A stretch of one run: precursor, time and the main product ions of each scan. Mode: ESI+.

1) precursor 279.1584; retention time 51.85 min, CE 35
111.096[3],121.086[3],149.028[31],167.110[8],191.073[6],201.096[7],204.231[10],204.964[100],215.188[3],221.010[6],222.940[4],233.201[13],234.897[10],237.985[4],251.155[4],261.120[34],263.129[3],270.736[3]

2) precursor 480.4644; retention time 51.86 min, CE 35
138.119[40],184.882[23],199.149[73],246.127[52],287.307[46],303.328[26],356.301[31],379.197[35],382.118[39],391.703[27],405.212[28],421.477[71],422.451[40],436.139[65],438.981[69],444.986[30],452.929[47],462.373[100]

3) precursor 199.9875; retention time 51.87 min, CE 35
82.996[2],83.941[2],96.082[2],96.930[2],98.017[3],111.047[3],111.973[2],158.946[100],181.127[3],182.079[3],183.073[3]

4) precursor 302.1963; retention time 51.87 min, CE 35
100.972[19],127.162[6],169.112[6],174.152[5],227.250[6],228.966[5],239.067[19],253.044[11],256.022[11],257.143[40],258.200[7],259.139[5],260.843[53],267.172[35],271.320[8],278.775[13],284.136[75],285.128[100]

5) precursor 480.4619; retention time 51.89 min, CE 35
165.046[9],192.162[17],205.058[8],248.966[18],259.200[18],283.145[12],293.063[16],334.371[8],379.397[6],390.100[6],430.883[19],434.119[14],435.130[26],437.497[37],444.197[100],452.718[20],462.235[46],463.158[26]

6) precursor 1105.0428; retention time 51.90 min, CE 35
1048.771[100]

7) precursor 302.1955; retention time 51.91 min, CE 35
101.043[15],123.024[7],181.103[21],185.198[15],225.177[9],226.879[22],239.103[59],241.947[10],249.272[17],252.988[29],257.289[30],258.077[13],260.791[67],266.237[13],267.055[49],269.966[12],271.059[12],285.161[100]

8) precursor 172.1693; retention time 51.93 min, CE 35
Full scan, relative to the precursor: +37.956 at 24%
87.868[4],89.043[14],90.028[12],102.103[2],115.952[28],130.957[100],144.140[2],149.140[4],153.858[23],155.036[22]

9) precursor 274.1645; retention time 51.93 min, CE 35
233.037[2],239.026[27],257.058[100]

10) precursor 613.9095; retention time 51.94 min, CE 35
353.384[37],397.276[26],410.419[31],423.438[88],453.168[85],495.465[47],523.379[57],534.433[31],537.192[32],539.942[23],568.044[57],572.739[45],575.952[85],586.064[69],595.492[100],604.867[61]

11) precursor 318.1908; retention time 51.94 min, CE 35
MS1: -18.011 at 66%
109.121[4],137.100[9],153.185[6],169.019[4],236.779[9],241.200[6],242.968[5],255.155[14],260.124[8],261.137[11],272.030[14],272.912[11],276.996[13],282.700[50],286.906[10],290.111[4],300.189[83],301.098[100]

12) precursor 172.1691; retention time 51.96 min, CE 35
71.959[3],73.924[2],87.874[7],88.997[15],90.064[9],111.043[3],112.108[5],115.982[29],126.084[3],130.082[19],130.938[100],148.819[8],154.014[26],155.052[23],160.098[3]

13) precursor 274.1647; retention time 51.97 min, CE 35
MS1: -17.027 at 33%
238.982[33],256.879[100]

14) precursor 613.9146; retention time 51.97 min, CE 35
223.012[35],236.970[23],282.295[27],308.214[20],402.002[18],437.512[27],442.311[32],515.948[34],525.940[68],560.160[15],567.965[31],570.617[100],578.350[33],585.560[40],596.456[13]

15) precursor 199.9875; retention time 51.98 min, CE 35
83.106[2],97.050[2],98.027[2],158.840[100],181.132[3],182.109[4]

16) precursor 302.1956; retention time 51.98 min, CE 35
100.915[11],137.028[5],218.209[6],221.148[7],225.972[19],227.023[21],233.985[9],238.969[16],253.164[9],256.078[11],257.066[26],258.813[5],260.976[57],267.094[40],278.752[12],284.200[88],285.058[100],289.820[9]

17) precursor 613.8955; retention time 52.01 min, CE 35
235.939[12],356.160[39],367.062[17],383.270[31],464.365[31],466.155[54],526.275[68],549.796[46],567.106[17],570.078[28],595.571[63],596.355[100]

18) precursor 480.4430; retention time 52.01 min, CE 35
160.810[16],167.864[16],181.041[27],193.073[18],342.885[25],367.077[16],379.368[20],393.175[85],402.851[28],408.262[34],417.227[37],420.088[19],421.373[15],423.315[57],439.790[37],445.105[46],462.297[100],463.143[100]

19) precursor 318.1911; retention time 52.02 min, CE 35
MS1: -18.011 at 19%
137.051[10],185.022[7],240.779[10],254.976[44],259.026[8],261.308[13],268.958[17],271.245[6],272.162[9],273.041[23],274.860[12],276.929[25],283.108[55],297.262[7],300.207[82],301.102[100],306.140[6],309.293[6]

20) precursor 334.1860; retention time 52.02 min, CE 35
111.110[8],124.937[10],157.008[8],169.052[24],171.198[17],193.211[19],220.750[9],246.236[13],257.017[20],258.763[10],271.115[37],274.935[7],285.169[9],288.130[8],288.969[13],299.323[13],316.124[100],317.052[63]

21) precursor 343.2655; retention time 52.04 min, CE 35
170.089[3],255.034[3],302.001[4],307.205[4],325.205[100]

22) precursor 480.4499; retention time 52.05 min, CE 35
142.934[23],167.158[37],275.176[28],294.824[31],350.322[36],383.894[38],396.408[28],403.120[28],409.275[27],423.402[75],427.263[28],444.151[32],450.245[32],458.367[84],462.228[43],463.224[100],464.323[50],471.027[34]

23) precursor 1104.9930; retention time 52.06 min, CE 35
1014.908[29],1047.965[100],1086.352[32]

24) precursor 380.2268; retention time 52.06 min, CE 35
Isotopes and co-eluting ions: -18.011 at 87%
113.065[5],123.088[7],125.024[4],178.929[7],236.183[4],250.115[4],299.285[8],318.197[8],321.199[4],322.188[5],328.023[11],334.387[11],335.319[4],336.282[6],339.149[27],352.127[6],362.192[100],363.290[23]

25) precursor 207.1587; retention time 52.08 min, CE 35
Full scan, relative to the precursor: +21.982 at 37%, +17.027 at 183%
89.037[17],119.078[2],133.075[48],137.120[3],144.994[33],149.056[2],151.011[100],165.967[2],189.138[8]

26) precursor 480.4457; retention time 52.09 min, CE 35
218.125[32],226.207[10],279.077[11],283.067[13],286.734[12],298.908[19],331.345[13],350.433[23],365.027[15],403.280[15],409.402[10],417.123[11],423.030[11],435.183[64],439.270[16],444.881[21],462.191[100],463.024[83]

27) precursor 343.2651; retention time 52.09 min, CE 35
170.176[3],187.147[3],247.269[3],255.150[3],269.158[2],307.164[7],325.195[100],326.057[3]

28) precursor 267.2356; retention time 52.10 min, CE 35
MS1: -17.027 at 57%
81.037[8],95.050[12],108.888[8],122.999[12],124.923[6],138.958[6],149.002[11],169.152[17],189.081[6],193.192[9],207.219[19],209.072[33],211.133[12],226.066[6],231.184[15],249.122[100],250.132[25],251.069[22]

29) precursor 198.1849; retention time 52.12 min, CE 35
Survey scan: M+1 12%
66.967[17],68.980[46],79.008[19],80.981[41],82.919[100],85.980[18],93.010[37],94.949[42],96.992[89],99.956[46],107.038[59],114.075[33],121.076[53],125.067[21],128.062[25],156.089[20],163.101[17],180.044[27]

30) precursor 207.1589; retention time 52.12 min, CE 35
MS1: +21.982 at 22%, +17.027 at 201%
88.931[17],132.947[46],145.034[28],149.108[3],150.993[100],179.148[2],189.098[9]

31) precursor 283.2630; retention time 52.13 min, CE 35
94.967[18],108.904[8],121.138[8],122.941[5],135.007[9],149.170[8],163.132[9],177.210[4],191.032[6],209.129[5],223.168[4],224.867[10],236.971[4],239.102[6],241.289[7],242.146[4],265.186[100],266.999[8]

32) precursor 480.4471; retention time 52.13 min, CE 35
168.856[64],265.189[34],281.057[38],324.120[33],327.231[41],330.371[42],333.905[41],343.270[47],350.264[70],372.343[57],401.186[42],430.911[100],437.393[70],440.518[70],443.818[50],461.956[97],463.233[48],464.701[41]

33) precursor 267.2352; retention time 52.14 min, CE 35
96.999[8],123.055[23],138.972[9],149.114[6],168.974[9],179.091[10],193.180[6],203.222[10],209.130[56],211.104[7],221.263[14],231.221[14],234.865[23],238.991[11],249.063[100],250.138[24],251.233[8],252.019[9]

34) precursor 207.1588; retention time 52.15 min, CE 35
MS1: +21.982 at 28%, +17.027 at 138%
88.939[23],119.055[2],133.069[53],145.067[31],148.973[6],151.050[100],189.105[9],191.024[3]

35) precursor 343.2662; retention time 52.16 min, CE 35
170.047[3],255.124[3],297.106[3],301.277[2],307.196[6],325.242[100]

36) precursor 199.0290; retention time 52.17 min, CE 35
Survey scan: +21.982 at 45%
68.879[49],78.909[22],80.913[56],82.984[100],85.980[24],92.900[52],94.957[41],96.979[90],106.989[47],111.078[46],114.045[29],121.022[46],125.027[27],128.030[20],135.099[20],157.927[75],180.124[26],181.021[37]

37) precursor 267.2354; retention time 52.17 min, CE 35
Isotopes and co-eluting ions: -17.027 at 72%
96.988[10],108.996[12],123.052[17],154.906[9],165.010[12],169.140[15],179.179[14],191.127[15],193.224[8],207.136[12],209.097[31],226.118[8],231.170[24],234.963[21],239.298[14],249.148[100],250.169[25],251.043[29]

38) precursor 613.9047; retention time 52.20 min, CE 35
393.269[33],441.315[23],465.080[44],470.350[20],472.843[26],486.663[20],515.231[28],534.227[18],535.600[18],561.908[24],568.214[18],575.442[20],595.941[100],596.547[18],604.703[30]

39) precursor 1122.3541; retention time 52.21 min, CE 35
566.799[6],658.154[11],777.840[19],779.410[12],879.162[6],889.979[18],989.911[100],990.960[31],1014.984[15],1101.504[7],1102.785[6],1104.051[5],1114.728[12]

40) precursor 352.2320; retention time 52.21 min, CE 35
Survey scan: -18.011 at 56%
121.923[3],123.086[5],131.012[5],145.177[3],179.014[3],194.085[3],203.037[3],253.077[3],274.124[4],276.308[7],292.271[7],293.157[3],294.198[7],303.222[3],307.863[3],328.978[3],334.267[100],335.125[9]

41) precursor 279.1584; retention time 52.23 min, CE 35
138.865[4],149.047[36],166.932[15],191.117[21],192.946[8],204.957[100],206.844[5],209.106[6],217.190[4],219.092[6],221.032[19],233.209[11],235.024[10],237.296[8],243.260[11],243.918[6],261.166[49],261.888[4]

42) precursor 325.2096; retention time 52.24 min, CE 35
213.028[2],268.186[52],269.140[100],307.252[7]

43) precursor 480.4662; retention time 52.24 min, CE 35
306.970[9],308.311[8],325.321[11],331.093[9],341.185[9],393.158[10],415.970[9],421.061[8],422.103[26],423.329[10],433.703[14],435.306[30],439.086[9],445.129[32],461.527[14],462.703[100],463.423[23],470.720[15]

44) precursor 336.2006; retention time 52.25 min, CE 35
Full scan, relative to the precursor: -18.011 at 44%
114.977[24],123.037[62],157.021[10],168.944[31],172.819[11],190.971[12],192.938[10],218.187[8],250.973[17],254.893[21],274.323[8],276.338[9],282.830[9],289.251[12],290.165[11],295.222[15],318.184[100],319.105[76]

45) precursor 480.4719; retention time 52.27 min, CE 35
225.926[11],265.257[12],356.969[10],378.708[12],389.366[10],399.427[32],406.456[11],432.208[31],434.172[29],434.987[16],436.147[18],438.672[34],444.841[22],461.359[12],462.259[100],463.141[29],470.807[19],472.548[14]

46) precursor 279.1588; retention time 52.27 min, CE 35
92.935[3],95.006[5],122.983[4],135.109[4],148.982[29],150.937[4],163.141[3],166.817[8],191.165[15],193.099[6],204.922[100],219.106[5],221.101[17],233.143[16],235.116[10],237.752[7],261.186[34],263.049[3]

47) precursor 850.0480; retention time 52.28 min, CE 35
419.056[17],733.825[19],747.366[100],812.388[45],831.772[37],832.528[81]

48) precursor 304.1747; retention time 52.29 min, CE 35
97.066[4],113.016[6],114.080[3],122.053[4],162.048[3],194.170[3],241.062[15],243.922[13],254.899[7],257.957[16],259.000[8],262.848[33],269.078[15],273.000[6],281.040[4],286.166[65],286.963[100],289.769[8]

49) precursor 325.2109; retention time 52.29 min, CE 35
213.194[3],265.028[2],267.149[4],268.173[34],269.140[100],307.169[11]

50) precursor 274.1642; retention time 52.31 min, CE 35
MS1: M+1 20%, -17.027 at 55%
211.047[3],239.045[17],257.002[100]

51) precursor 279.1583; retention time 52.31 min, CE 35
94.905[5],135.091[5],148.992[40],166.947[9],172.865[4],192.997[4],201.023[3],203.238[4],204.169[5],204.893[100],209.140[3],217.113[4],219.135[4],221.091[22],223.176[3],233.246[17],237.176[9],261.095[33]

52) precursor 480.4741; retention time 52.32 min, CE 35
139.154[14],187.065[19],225.030[15],242.832[18],251.003[19],334.181[16],337.140[27],377.369[17],390.954[27],434.884[21],436.222[74],450.043[42],451.719[16],460.375[19],462.286[69],463.050[100],471.152[40],472.428[32]

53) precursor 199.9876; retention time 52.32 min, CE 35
81.034[2],84.036[3],95.035[2],98.009[2],110.975[2],111.917[2],122.070[2],158.876[100],181.034[3],182.081[5]

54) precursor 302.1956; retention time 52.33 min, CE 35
100.984[9],123.051[11],167.049[13],168.939[10],184.942[7],209.038[7],225.075[7],226.994[15],238.902[33],252.906[23],256.220[28],257.010[8],260.950[65],266.842[63],271.001[9],273.960[8],284.337[61],285.004[100]

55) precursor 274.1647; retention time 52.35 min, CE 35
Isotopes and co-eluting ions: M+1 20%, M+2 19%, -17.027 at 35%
169.078[2],210.964[2],239.013[33],257.114[100]

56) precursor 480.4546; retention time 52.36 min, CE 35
168.964[16],309.305[24],323.160[15],362.260[33],377.103[21],378.232[23],384.743[27],388.127[15],392.375[15],393.396[19],423.284[20],433.737[25],436.998[38],450.814[19],452.758[20],462.424[100],463.103[80],463.985[19]

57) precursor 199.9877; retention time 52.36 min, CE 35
83.022[2],84.030[2],96.097[3],96.990[3],98.011[4],108.043[2],111.973[2],121.982[3],158.894[100],179.142[2],181.783[7]

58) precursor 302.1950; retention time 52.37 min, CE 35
101.077[26],138.982[5],208.082[4],226.266[6],227.001[13],239.113[21],246.831[5],256.065[7],256.913[24],258.064[9],260.952[44],265.973[6],267.074[35],268.258[10],270.218[7],278.815[5],284.288[100],285.052[59]

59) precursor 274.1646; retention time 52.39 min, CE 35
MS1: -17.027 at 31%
169.013[2],239.021[23],257.124[100]

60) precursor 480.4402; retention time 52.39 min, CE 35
169.197[22],210.966[16],271.209[15],293.233[34],327.025[15],329.309[33],334.100[15],349.353[24],408.324[46],418.842[19],421.178[37],434.064[16],435.179[15],444.984[59],451.313[13],461.803[39],462.484[58],463.262[100]

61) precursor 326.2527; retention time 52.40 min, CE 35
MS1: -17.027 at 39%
120.863[4],122.978[3],151.947[4],153.003[10],214.913[41],229.065[8],233.057[32],251.184[9],265.928[6],269.172[75],270.290[100],280.109[5],282.992[4],285.010[21],290.024[10],291.039[7],309.268[75],310.190[3]

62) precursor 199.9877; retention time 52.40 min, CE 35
69.041[2],80.998[2],84.029[3],96.092[3],97.072[2],98.071[2],107.083[2],107.988[2],111.008[3],158.927[100],163.105[2],181.099[4],182.038[4]

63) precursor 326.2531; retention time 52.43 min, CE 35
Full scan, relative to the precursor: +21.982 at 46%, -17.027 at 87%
153.058[5],174.913[4],197.200[7],212.018[5],214.168[4],215.071[17],229.029[15],233.022[22],251.228[13],267.010[5],268.219[16],269.270[32],270.132[100],285.003[8],291.255[13],308.217[66],309.154[96],317.248[8]

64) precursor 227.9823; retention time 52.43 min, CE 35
95.065[2],169.186[5],170.053[2],175.038[6],186.899[100],193.114[10],207.093[4],208.979[12],210.076[15],211.053[7]

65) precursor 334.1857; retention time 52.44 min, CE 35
123.061[11],138.842[12],163.154[7],171.115[5],182.862[6],212.915[12],226.980[8],242.865[7],270.295[7],271.155[28],280.333[9],284.726[9],289.057[23],290.224[6],299.075[36],316.307[100],317.185[45],332.185[6]

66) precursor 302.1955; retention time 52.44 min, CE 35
98.980[4],169.157[7],197.892[4],201.259[3],202.925[3],225.255[4],226.942[8],229.984[2],239.042[15],245.939[3],249.203[3],253.111[7],257.160[26],260.825[25],267.194[16],271.090[14],283.953[33],284.901[100]

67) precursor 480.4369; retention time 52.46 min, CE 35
164.939[20],184.988[9],256.103[10],284.849[36],293.109[7],334.046[7],389.789[13],416.311[8],417.293[13],419.215[6],420.220[8],421.484[17],422.143[19],423.263[14],433.966[7],435.016[13],462.094[99],462.978[100]

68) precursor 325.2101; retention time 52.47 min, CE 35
212.964[4],267.203[3],268.090[44],269.146[100],307.142[11]

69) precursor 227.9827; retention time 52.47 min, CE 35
95.130[3],115.958[4],123.058[2],168.945[14],169.981[6],175.130[7],182.079[2],185.131[2],186.904[100],191.169[3],193.120[10],207.054[4],209.136[14],210.232[26],211.184[16]

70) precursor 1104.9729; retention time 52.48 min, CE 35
1092.754[100]

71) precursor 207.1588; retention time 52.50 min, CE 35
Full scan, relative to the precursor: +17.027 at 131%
88.951[24],107.043[2],133.004[43],144.992[32],149.008[4],150.909[100],161.098[3],163.172[2],165.066[2],189.159[9]

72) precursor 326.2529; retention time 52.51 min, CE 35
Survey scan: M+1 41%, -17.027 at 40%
153.072[6],208.222[5],215.072[10],223.275[4],228.119[7],229.195[7],232.857[18],250.949[6],267.166[6],268.146[8],269.239[43],270.216[100],280.151[7],281.312[5],284.941[14],291.131[5],308.371[51],309.124[59]

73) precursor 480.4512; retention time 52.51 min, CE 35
235.185[10],261.232[16],288.214[9],308.989[9],344.838[13],348.026[19],373.335[9],393.043[10],419.277[18],427.210[37],435.098[33],436.354[10],438.044[16],438.984[16],445.250[10],456.470[11],462.395[100],463.375[30]

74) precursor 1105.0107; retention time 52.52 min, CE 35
1105.278[100]

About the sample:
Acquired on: LTQ-FT (Thermo Fisher Scientific)
Run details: blank or medium control
Title: LC-MS analysis of parsley
